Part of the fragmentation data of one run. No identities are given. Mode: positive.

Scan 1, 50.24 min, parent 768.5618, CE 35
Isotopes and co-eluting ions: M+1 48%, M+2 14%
293.2538 7
336.2928 6
337.1742 8
357.3696 4
451.3239 4
467.4208 5
469.1611 6
480.7770 4
491.2616 19
493.6766 4
497.2494 5
512.2726 12
517.4211 12
519.4487 12
539.5150 6
554.0174 5
572.5438 22
578.6027 5
589.0001 11
590.4659 100
599.5975 9
625.5667 4
648.2972 5
657.6397 10
661.1840 6
667.9134 6
670.6207 9
671.6597 5
709.5807 6
716.3083 7
734.2148 17
737.6601 12
751.2385 54
752.1553 8
752.9516 10
753.8087 9

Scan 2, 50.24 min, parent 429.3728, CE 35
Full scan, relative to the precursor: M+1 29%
145.1859 1
149.1828 6
163.1805 20
165.1077 100
173.2067 1
175.1592 9
177.1373 5
179.1585 2
189.2082 4
191.2344 8
201.2180 6
203.1193 5
205.1529 21
215.1525 3
217.2454 1
219.1156 10
233.2724 4
261.2071 2
275.0990 3
285.2518 2
289.2761 3
303.3214 3
317.2754 3
329.3032 1
331.1978 2
341.0174 48
345.3642 2
371.4243 1
373.1662 2
383.3838 1
385.3375 2
387.4625 3
401.4033 17
410.4138 2
411.4347 17

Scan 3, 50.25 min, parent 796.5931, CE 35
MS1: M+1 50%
307.2521 10
313.2655 24
350.2771 13
409.1891 9
491.5209 36
493.5748 16
519.1439 20
529.6416 15
541.4744 19
543.4796 9
557.6800 14
559.1896 14
582.5058 18
589.6274 33
590.4731 30
600.0483 14
603.2579 11
610.6588 8
615.5543 8
617.5956 56
618.4835 100
641.2503 7
650.5486 28
681.5585 8
688.6448 8
701.4291 12
709.6972 13
711.3766 13
738.4322 12
747.3169 17
748.3863 17
751.2070 22
761.2618 11
766.7441 15
778.2955 21
779.6796 31

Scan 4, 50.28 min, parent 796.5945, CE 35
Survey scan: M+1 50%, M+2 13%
238.9293 4
270.9265 1
298.7631 2
307.2034 1
309.3022 2
337.3138 9
365.1682 3
394.9915 2
402.0839 2
458.2143 3
474.2167 2
496.2302 7
513.4030 1
516.9961 6
539.2084 3
550.4832 4
571.3361 2
578.5839 4
583.6602 2
589.7892 12
599.4698 24
617.4186 100
618.2034 2
634.2610 2
655.5731 2
675.3718 1
679.2090 2
693.2502 2
710.8862 5
733.1142 2
736.3022 5
743.3182 9
761.2740 15
765.5416 7
778.4201 12
779.1201 5

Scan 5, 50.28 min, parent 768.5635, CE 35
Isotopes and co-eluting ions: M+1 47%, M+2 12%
264.1458 2
295.3361 2
298.0572 3
310.2570 8
311.3338 2
338.3920 7
362.3737 2
381.2357 5
388.2314 2
433.2496 2
435.3099 5
446.4313 2
451.4219 5
489.0804 3
491.2959 15
493.4017 3
495.2230 4
519.6261 8
571.7637 7
572.5521 25
589.7324 31
590.4763 100
610.4693 3
613.3202 5
680.8474 4
682.6293 5
691.3295 3
693.9688 5
705.6010 2
709.4528 4
716.5526 6
719.9543 1
734.1924 9
738.0203 5
749.4052 9
751.5410 37

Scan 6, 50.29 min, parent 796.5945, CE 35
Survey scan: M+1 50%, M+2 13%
265.2549 13
309.3716 9
314.1924 16
337.3590 9
394.8487 10
417.2837 8
452.0770 16
472.5767 9
493.4896 9
495.1409 7
505.1145 7
505.7519 23
510.6926 7
515.0198 7
525.4146 8
541.3875 30
566.5214 17
589.6735 11
590.6064 29
600.6849 33
610.1379 24
614.5638 35
617.4765 21
618.6628 100
624.4505 21
636.5058 7
649.7610 7
682.1727 8
712.7799 11
730.2932 7
736.4566 32
761.6978 12
766.5811 9
778.2763 21
779.2588 90
796.5872 40

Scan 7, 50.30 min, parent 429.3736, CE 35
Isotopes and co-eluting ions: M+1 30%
137.1140 5
163.1185 18
165.0954 100
175.2216 9
177.1682 4
179.1738 2
187.1210 4
191.2049 7
201.1917 6
203.1660 3
205.1684 21
207.0774 2
215.2247 3
219.2311 10
229.2423 2
233.0288 6
243.2333 1
247.2770 3
261.1814 3
275.2304 2
289.3087 4
303.2777 1
317.2257 2
325.1517 1
331.1765 2
341.0322 62
345.3229 4
357.9942 2
359.4437 2
373.2207 4
383.4046 1
385.3096 1
387.3517 1
401.3246 15
411.3907 17
414.2695 1

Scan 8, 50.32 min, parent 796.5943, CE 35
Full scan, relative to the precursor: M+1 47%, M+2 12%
337.2981 9
599.5488 20
617.4205 100
761.3923 5
779.0347 1

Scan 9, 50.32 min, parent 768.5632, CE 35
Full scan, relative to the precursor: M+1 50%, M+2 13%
251.2422 1
317.0349 1
341.3958 2
359.2484 2
371.2029 2
395.4466 2
423.3193 1
459.3581 2
476.3542 2
491.3215 2
497.3188 3
505.2096 3
511.3459 3
539.6720 2
558.1893 3
571.2795 19
582.5313 1
589.4031 100
590.0159 2
627.2097 1
655.5407 2
661.1445 2
661.7768 2
681.5350 4
690.9333 2
693.4021 3
708.3572 1
709.7109 2
715.4467 2
718.3193 2
719.4430 5
722.3437 2
733.4064 4
749.8077 4
750.5800 4
751.3235 4

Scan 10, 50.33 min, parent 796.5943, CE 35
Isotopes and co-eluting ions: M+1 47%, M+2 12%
249.1531 8
250.0877 6
253.0233 5
323.3754 7
340.8149 6
343.0188 10
460.2723 13
461.4619 8
492.4163 19
497.6849 9
505.2770 7
519.3324 6
540.1920 7
589.2182 38
590.7360 17
593.2784 5
599.3893 33
600.4883 32
605.5558 5
613.4544 22
617.3798 44
618.4761 100
631.6497 10
635.5821 25
645.2621 13
671.5112 15
734.4822 16
742.1315 9
744.7436 10
751.6583 12
759.2098 18
760.9551 31
762.0779 8
778.7553 6
779.5540 38
780.5294 6

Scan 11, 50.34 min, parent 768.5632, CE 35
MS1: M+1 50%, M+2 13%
287.3391 4
334.7470 5
338.2556 3
365.2668 4
375.3630 8
395.2271 21
417.4012 4
435.7689 3
448.4182 7
457.1695 7
465.3244 9
491.3580 18
500.5834 6
505.4151 5
513.1183 28
515.1826 6
519.3276 8
522.4647 3
523.4512 7
536.4615 9
545.4381 6
550.2933 5
572.5734 25
580.3453 10
589.8473 42
590.6286 100
598.4699 6
611.2611 6
645.5861 6
657.9108 5
706.3342 12
714.6570 9
723.5887 6
733.7165 9
749.6710 14
751.3822 41

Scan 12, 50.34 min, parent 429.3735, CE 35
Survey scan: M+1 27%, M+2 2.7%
145.1672 1
149.1598 8
151.0468 1
163.1126 19
165.0754 100
175.1779 9
177.0380 5
187.1246 3
189.2021 3
191.1325 7
201.1760 4
203.1517 4
205.1649 22
215.2310 4
219.1313 11
229.2405 1
233.2179 4
247.1315 2
261.2120 4
275.3416 2
289.2773 5
303.2605 3
317.3461 4
329.2390 1
341.0779 59
345.2446 3
358.4036 8
359.2617 3
371.3008 1
373.3850 2
383.2239 3
387.4660 2
401.3685 16
411.3256 18
414.3897 2

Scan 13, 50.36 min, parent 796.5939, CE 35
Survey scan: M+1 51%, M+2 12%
337.3000 9
599.4835 20
617.4119 100
743.4594 1
761.1931 5
779.3035 1

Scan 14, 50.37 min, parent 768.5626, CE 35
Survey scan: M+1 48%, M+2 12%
247.0740 1
293.3328 3
337.4195 8
339.1591 3
364.0152 1
413.7141 4
452.7867 3
453.7827 3
478.9724 2
481.0664 3
495.4575 2
497.3309 2
511.3528 2
519.0969 1
525.4854 2
535.7565 1
557.5591 2
571.4879 20
579.3368 4
589.4639 100
655.2010 2
656.7224 5
701.5844 2
705.6127 1
710.2880 1
719.6103 1
732.1339 3
733.2089 4
740.2735 2
750.6914 9
751.6357 2

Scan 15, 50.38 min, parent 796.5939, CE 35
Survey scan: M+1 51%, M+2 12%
241.0342 6
272.2242 4
337.3821 14
338.3100 5
339.2535 10
355.0876 9
362.4195 14
382.0436 6
395.4057 5
492.3064 5
498.1457 9
515.3228 12
521.2247 6
526.3434 11
533.6027 6
544.0594 7
555.2491 9
590.7794 4
600.5225 15
613.3528 26
617.2821 7
618.4291 100
621.3121 5
629.4755 7
635.2594 28
677.5936 12
682.0086 5
688.3339 7
699.1297 21
716.9564 9
727.4689 5
734.5544 6
747.9814 6
762.3141 36
765.2238 8
779.5253 30

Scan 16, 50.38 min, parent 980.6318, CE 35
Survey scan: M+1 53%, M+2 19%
402.6612 60
427.0840 11
433.3774 30
529.6892 17
578.3994 31
588.4076 12
612.5717 9
639.7009 89
650.6005 33
672.7776 100
690.9687 51
698.6873 11
745.0153 49
818.1711 15
852.5582 16
863.3438 58
873.7053 22
960.6135 9

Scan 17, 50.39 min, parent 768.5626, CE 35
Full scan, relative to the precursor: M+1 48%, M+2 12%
309.9267 5
311.1952 12
338.2495 14
340.3396 8
394.2216 27
403.2067 5
405.8880 8
407.3638 8
411.4423 9
430.1587 6
437.4288 10
477.1998 7
482.7533 5
491.0508 22
492.3839 16
495.0983 21
506.5548 10
513.5778 11
518.9904 5
525.9256 5
549.0735 8
555.4216 6
571.2358 8
572.2188 11
589.5703 15
590.5734 100
601.7195 6
639.4681 6
648.5416 11
657.6060 7
684.3611 5
699.5786 10
712.0953 18
734.4412 18
751.5949 29
752.5169 13

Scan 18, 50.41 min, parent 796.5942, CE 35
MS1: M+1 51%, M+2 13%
337.3339 9
599.4292 22
617.4516 100
761.2858 6
778.8671 2

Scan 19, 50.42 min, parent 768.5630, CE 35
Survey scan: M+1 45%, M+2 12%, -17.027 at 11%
309.1736 4
314.3407 2
337.3825 10
347.3701 2
355.1853 3
372.2051 2
411.1292 2
453.4156 3
455.2784 2
482.3279 2
484.5566 3
486.8588 2
491.5589 5
505.7900 2
519.5439 3
571.4918 31
588.8626 11
589.5367 100
600.0903 2
622.1545 3
655.0977 2
656.1389 3
662.9574 2
667.5826 5
683.5435 3
695.1780 2
696.8019 4
697.5381 2
701.2109 4
705.3050 3
715.3389 4
718.4277 4
732.8959 11
736.8973 3
750.5594 24
751.5463 5

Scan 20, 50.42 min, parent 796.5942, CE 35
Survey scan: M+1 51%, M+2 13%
264.1566 9
289.1088 8
337.3970 19
342.9386 8
351.4272 5
380.2362 30
385.1932 10
391.1007 10
433.9169 24
437.4018 10
469.0994 7
477.1743 14
489.5248 9
502.0406 6
506.4803 6
537.9095 8
590.5428 12
600.3338 48
617.5466 72
618.5497 100
655.3611 7
656.3918 9
657.4476 11
659.4792 14
680.3065 11
681.5732 12
685.6320 25
697.1417 21
716.4807 9
729.9113 40
735.7350 16
739.5877 10
762.3698 56
769.8264 11
774.8737 14
779.1779 33

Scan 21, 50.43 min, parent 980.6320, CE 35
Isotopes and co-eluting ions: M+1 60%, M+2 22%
292.1966 33
332.2147 29
337.2212 52
423.5119 85
501.0404 23
539.4490 67
609.6229 73
637.9561 37
639.4423 60
666.8090 44
670.4365 48
702.2620 10
724.4285 15
731.5424 55
764.9754 39
795.3056 36
828.1195 37
853.7634 19
865.4097 68
891.5909 80
896.8401 20
912.1061 50
919.9950 40
933.0320 16
935.1856 94
936.7348 100
961.1279 42
962.6252 23

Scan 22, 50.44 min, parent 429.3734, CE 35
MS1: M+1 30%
145.1560 2
148.9977 7
160.1786 1
163.2024 17
165.1294 100
175.1409 8
177.0986 7
179.1709 2
189.2130 6
191.1205 10
203.1982 2
205.1552 26
207.1543 1
215.1944 5
219.1378 7
233.1995 3
243.2422 1
247.1943 3
271.1797 1
275.2680 2
289.2775 2
303.2997 5
317.0405 2
331.2783 2
341.1039 35
345.3148 1
359.4214 2
372.8011 2
383.2032 2
398.0192 1
401.3769 12
409.7514 1
411.2652 19
412.1215 1

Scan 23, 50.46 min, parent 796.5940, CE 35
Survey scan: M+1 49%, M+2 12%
337.2493 8
339.3828 1
505.4573 1
598.8259 1
599.4581 18
617.4658 100
761.3571 5
779.2446 1

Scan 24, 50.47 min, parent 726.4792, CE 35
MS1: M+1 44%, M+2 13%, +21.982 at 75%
376.3668 13
389.2372 16
424.1481 14
452.7141 13
460.9979 27
470.5122 26
496.4453 19
502.0044 24
521.4198 25
531.9285 13
537.2812 13
544.1078 16
558.0267 26
567.6397 21
597.4973 58
613.5432 14
614.2846 31
626.3062 18
639.3539 38
640.6341 21
641.4519 18
647.3459 14
648.4059 26
653.3297 18
666.5872 19
668.2798 17
677.4073 39
690.1462 21
691.4239 31
694.0739 31
695.1360 44
705.2254 27
707.5467 100
708.5015 23
709.2025 79
710.4372 17

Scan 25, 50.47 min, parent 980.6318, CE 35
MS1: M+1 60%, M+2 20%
301.3045 28
335.2189 8
463.3279 28
475.4099 31
490.1137 15
555.3987 9
559.5308 47
614.8887 7
631.7758 21
639.7969 100
649.7963 34
650.5344 11
653.3344 15
654.6520 7
667.4131 42
688.8076 19
712.5547 10
724.3159 8
725.1634 7
726.6628 7
729.8361 18
752.8343 20
761.4604 28
773.3091 12
779.6337 23
816.8184 7
825.4990 9
838.5373 21
849.9556 6
850.6865 18
868.7275 20
899.2933 52
920.1920 25
932.9422 6
944.4094 6
962.7608 13

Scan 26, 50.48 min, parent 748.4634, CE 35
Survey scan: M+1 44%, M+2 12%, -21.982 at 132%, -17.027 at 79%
249.2412 10
437.0910 14
447.0832 20
467.3124 11
507.4258 18
508.6585 12
517.2010 17
527.7971 8
533.7598 13
537.3204 15
547.7616 54
548.4533 15
549.1727 8
551.3159 18
557.7877 15
565.1486 9
577.4742 13
583.3483 27
585.2283 10
591.4844 7
597.5314 8
598.1544 20
602.4564 16
607.5573 13
636.3677 9
646.5190 10
663.5300 96
664.4830 50
676.3721 16
688.9750 20
693.3876 15
698.7816 13
711.7109 12
716.1608 16
729.6511 66
730.4365 100

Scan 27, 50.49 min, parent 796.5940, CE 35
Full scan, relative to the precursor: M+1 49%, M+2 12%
338.3376 6
347.0281 3
352.3963 5
449.4057 4
457.3412 9
487.7581 3
492.2853 3
523.6414 3
537.2800 3
541.2596 12
551.2474 8
559.7133 6
585.3047 6
596.5010 7
599.6788 4
600.4736 20
604.5733 5
608.3719 3
615.5092 3
618.4045 100
625.4352 6
641.4969 4
669.6810 4
681.8610 6
682.5487 6
706.5834 4
715.1207 5
727.2219 4
737.6181 5
741.1616 6
755.4811 3
762.1838 4
777.5300 8
778.7703 14
779.4654 13
780.1041 5

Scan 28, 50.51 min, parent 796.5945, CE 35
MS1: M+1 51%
337.1929 8
339.4101 1
599.4051 22
617.4180 100
618.5042 1
760.7692 3
761.3708 4
777.2166 1
778.2756 1
779.2116 1

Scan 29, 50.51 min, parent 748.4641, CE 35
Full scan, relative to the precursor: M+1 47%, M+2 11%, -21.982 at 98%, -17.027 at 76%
265.1577 18
310.0966 9
359.2112 11
371.6782 12
445.4960 10
467.1681 10
497.3470 13
505.7495 11
537.3806 8
542.5179 10
546.9294 17
547.9862 25
549.4875 12
551.1762 16
568.4528 9
585.5914 23
586.6041 14
617.1287 11
618.9584 9
635.3034 17
663.2668 100
664.1942 43
664.8286 11
674.1071 11
687.6518 9
689.3321 12
699.4920 15
701.4889 11
702.9808 14
711.6347 14
713.4331 10
718.0339 10
727.6470 18
729.0375 42
730.1016 73
732.1146 8

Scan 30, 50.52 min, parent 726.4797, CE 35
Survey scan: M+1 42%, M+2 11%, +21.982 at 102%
255.1034 15
269.0656 17
359.6848 14
362.4089 19
384.7123 25
388.2039 30
391.4064 20
421.4991 13
422.1490 12
431.2808 16
441.3101 16
466.3856 13
471.4106 14
474.4606 18
501.4997 24
519.7867 12
545.0110 19
554.2836 14
557.3804 14
581.0690 16
599.5842 24
613.1902 69
616.7350 14
628.4437 13
631.3042 39
636.9351 15
638.1935 15
655.4626 11
658.5018 23
671.4815 38
672.7751 13
677.6540 16
681.6940 38
690.9322 21
707.8334 100
709.3549 87

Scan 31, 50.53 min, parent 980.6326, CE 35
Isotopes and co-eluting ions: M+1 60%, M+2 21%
307.3441 24
340.9289 14
428.9329 19
619.1794 18
621.3485 38
639.1163 14
639.8514 36
667.5181 94
669.4678 36
671.3489 54
700.4536 16
706.6502 16
711.5799 17
758.4692 17
906.5768 40
934.4354 42
936.6407 100
960.9370 11
962.0295 28
963.5703 77

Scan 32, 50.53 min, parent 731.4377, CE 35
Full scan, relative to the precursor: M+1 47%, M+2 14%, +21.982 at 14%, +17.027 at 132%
339.3265 2
444.2352 2
451.2764 27
475.6606 1
485.3810 1
512.4869 2
517.5051 2
521.3345 100
522.4238 3
528.9148 3
531.3067 1
547.1049 1
569.2564 1
573.4755 6
574.2843 4
589.1966 2
590.4064 1
591.3489 1
601.4807 2
622.7632 1
624.9351 1
628.7070 1
647.0714 2
656.5773 1
663.2975 1
681.0251 4
682.2296 1
695.6090 2
699.5120 2
711.7367 3
712.4340 6
713.2985 3

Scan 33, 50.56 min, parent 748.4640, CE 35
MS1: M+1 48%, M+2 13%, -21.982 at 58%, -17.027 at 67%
265.2183 5
287.1142 1
341.2803 1
361.2967 2
370.6758 1
415.3205 2
459.3641 3
499.1243 1
507.1356 1
533.2556 3
547.1778 14
548.1542 2
551.3008 35
567.1439 1
568.0879 9
568.9560 100
569.9758 2
635.0892 2
636.3614 2
662.4922 3
663.2956 59
664.2526 20
679.5336 1
684.5200 1
695.0248 1
695.9760 1
698.8510 1
700.8931 1
701.5114 1
711.4034 1
712.7874 14
713.3941 8
728.8168 4
729.9706 39
730.7274 93

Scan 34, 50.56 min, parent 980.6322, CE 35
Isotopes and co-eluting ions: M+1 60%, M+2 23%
280.8536 18
283.2977 21
355.2028 27
391.2258 45
405.7513 35
451.3890 53
467.3211 14
605.3582 31
615.7767 66
625.5887 30
637.0948 34
639.3888 100
653.2591 12
657.0715 37
661.7628 16
669.5266 91
671.4789 62
685.8168 27
699.2078 46
702.5063 56
754.5624 67
775.5957 30
783.6738 32
798.2497 52
803.3482 41
832.6371 67
836.3291 57
939.4460 18
942.6414 30
959.4759 51
961.6877 24
970.0048 11

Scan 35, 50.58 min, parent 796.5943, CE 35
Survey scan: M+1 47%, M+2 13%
249.1200 3
293.3028 3
337.1320 8
431.6559 2
472.3567 3
494.3246 4
495.0071 2
496.2368 3
497.3779 3
498.3397 5
499.5977 5
519.3643 3
529.4997 3
539.1342 4
544.4366 2
570.9349 5
592.7484 4
598.4964 2
599.4397 45
606.4802 2
607.7999 4
614.3423 2
617.3962 100
634.6844 2
652.4678 3
654.3223 3
665.2975 6
666.5950 2
681.6465 11
706.1158 2
716.1125 3
750.4579 5
761.2823 13
777.6182 3
778.6583 24
779.5095 5

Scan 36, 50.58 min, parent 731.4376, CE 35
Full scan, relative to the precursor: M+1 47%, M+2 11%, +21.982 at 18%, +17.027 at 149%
272.8596 2
287.0592 2
367.4041 2
397.2314 2
407.2479 5
443.2675 4
446.3102 2
451.2917 21
459.4326 2
467.3036 3
470.9826 2
509.4915 2
510.8331 2
516.3606 2
521.3321 100
525.8224 2
563.2934 2
569.0421 5
573.3314 11
574.5714 6
578.7374 2
585.6754 3
623.8007 2
649.3480 5
650.7509 3
656.1884 2
663.4968 2
675.8339 3
676.9440 3
679.2681 2
680.5483 4
681.4916 8
694.9610 7
711.2621 7
712.3401 16
713.4626 13

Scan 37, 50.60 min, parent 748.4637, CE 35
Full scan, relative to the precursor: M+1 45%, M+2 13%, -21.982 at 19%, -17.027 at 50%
265.1264 7
459.3184 1
491.4641 1
547.2017 8
548.2927 3
550.7987 2
551.4044 14
566.9716 2
568.1149 12
569.0479 100
581.3865 1
663.2399 34
664.2510 9
694.5149 2
695.4282 2
711.2689 2
712.5617 4
713.2229 14
728.6609 3
729.7278 16
730.6653 88

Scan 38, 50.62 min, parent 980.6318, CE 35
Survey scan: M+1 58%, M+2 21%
335.2873 67
481.5782 44
497.5013 35
519.2134 48
539.3128 14
541.6781 18
569.1781 26
602.4792 13
606.5296 100
621.8395 65
625.9178 49
639.4187 72
649.3577 17
651.4678 23
665.6997 16
667.2515 67
670.5174 28
711.3510 54
722.4987 76
725.6371 23
726.7621 99
770.5774 13
845.9672 37
861.0436 51
863.4763 27
865.7444 80
882.5049 36
911.6806 41
922.4454 46
931.0671 22
961.6044 100
962.6625 48

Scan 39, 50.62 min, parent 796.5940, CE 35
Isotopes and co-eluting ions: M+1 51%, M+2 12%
337.2947 7
355.1813 3
365.3875 2
413.3608 4
421.3602 6
425.3843 7
441.3798 4
469.4103 2
490.4517 14
492.5806 3
493.7615 2
495.3332 12
503.9955 7
505.0820 7
522.9479 4
552.3995 8
559.1201 5
573.5049 3
590.7444 5
617.4861 100
623.6504 3
672.4030 2
681.4160 4
687.7197 6
709.4075 2
715.1965 6
725.4716 3
729.3251 2
733.3530 2
743.6566 3
752.3088 3
761.0281 9
761.6336 5
777.8246 13
778.6810 6
779.4705 5

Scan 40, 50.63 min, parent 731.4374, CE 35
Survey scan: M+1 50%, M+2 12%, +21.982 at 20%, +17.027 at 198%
244.0344 5
371.4179 6
375.0037 8
406.3910 6
418.9954 6
425.1686 5
439.2170 7
446.1220 5
451.1467 41
485.9210 5
498.3898 10
502.1262 5
506.9600 7
515.3130 6
521.2812 100
521.8837 6
531.3738 18
549.5670 6
553.8859 7
554.6109 6
559.2131 10
569.6086 9
573.2253 9
574.6003 19
605.6705 6
675.6038 11
677.5875 12
681.4952 22
687.3672 6
691.3839 5
695.3032 23
699.2924 12
711.0650 12
712.6893 40
713.6148 29
714.6232 8

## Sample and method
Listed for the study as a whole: Physcomitrium patens, blank sample
Mass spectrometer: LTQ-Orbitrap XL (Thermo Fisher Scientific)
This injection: organism: Physcomitrium patens; strain: Gransden; treatment: 18O treatment; tissue: gametophore
Study: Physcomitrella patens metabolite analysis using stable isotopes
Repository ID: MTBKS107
